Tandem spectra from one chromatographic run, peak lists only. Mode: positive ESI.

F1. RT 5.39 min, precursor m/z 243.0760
strong (>30%): 243.0757
medium (5-30%): 187.0850 215.0818 160.0739 214.0719 161.0687 146.0584
weak (<5%): 159.0581 200.0565 131.0664 144.0773 159.0895 216.0876 199.0445 147.0634 170.0612 118.0654 130.0640

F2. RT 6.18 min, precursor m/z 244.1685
strong (>30%): 244.1681 242.1520 159.0669 184.0748
medium (5-30%): 185.0798 172.0748 168.0818 160.0713 173.0803 186.0866 198.0898
weak (<5%): 161.0778 169.0841 187.0899 146.0632 199.0994 170.0594 158.0571 183.0666

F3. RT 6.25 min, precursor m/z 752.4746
strong (>30%): 266.1503 509.3098
medium (5-30%): 267.1528 510.3147 506.7935 506.3083 511.3258 284.1603 285.1620
weak (<5%): 264.1325

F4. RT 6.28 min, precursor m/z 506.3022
strong (>30%): 266.1504
medium (5-30%): 267.1568 284.1624
weak (<5%): 264.1303

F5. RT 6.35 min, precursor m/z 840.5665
strong (>30%): 431.2763
medium (5-30%): 432.2795 840.5688 356.2626 374.2785 449.2892 357.2684 355.2644
weak (<5%): 433.2810 819.5914 375.2830 426.3130 820.5834 428.3295 358.2744 427.3244

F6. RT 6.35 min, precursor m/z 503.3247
strong (>30%): 244.1690 260.1634
medium (5-30%): 245.1716 261.1675
weak (<5%): 262.1704 162.0524

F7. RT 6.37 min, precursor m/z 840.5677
strong (>30%): 431.2763
medium (5-30%): 432.2780 840.5608 373.2618 357.2606 433.2798 449.2850 356.2728 374.2769
weak (<5%): 820.5963 426.3232 428.3331 819.5758

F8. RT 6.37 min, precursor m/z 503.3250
strong (>30%): 244.1694 260.1639
medium (5-30%): 245.1717 261.1681
weak (<5%): 159.0661 172.0709 242.1511

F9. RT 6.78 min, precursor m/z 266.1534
strong (>30%): 210.0915 184.0758 159.0663 196.0725 211.0974
medium (5-30%): 183.0667 197.0804 172.0736 212.1002 185.0797 198.0929 160.0733 167.0728

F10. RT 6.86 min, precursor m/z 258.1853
strong (>30%): 258.1855 159.0683 175.0627
medium (5-30%): 172.0751 188.0707
weak (<5%): 173.0812 189.0770 146.0593 160.0712 176.0657 256.1666 147.0680 158.0612 184.0772 186.0898 130.0643 187.0916 185.0813

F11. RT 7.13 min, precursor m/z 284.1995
strong (>30%): 284.2001 159.0663 172.0748
medium (5-30%): 160.0705 268.2608 198.0887 173.0812 184.0769
weak (<5%): 185.0795 186.0901

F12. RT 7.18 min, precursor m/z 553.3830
strong (>30%): 284.2004 270.1844
medium (5-30%): 285.2027 272.1994 271.1877

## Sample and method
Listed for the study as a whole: Pseudomonas, Stenotrophomonas, Achromobacter
MS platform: maXis
Material: bacterial culture
Health: cystic fibrosis lung isolate
Title: MicrobialIsolates CFlungs
Repository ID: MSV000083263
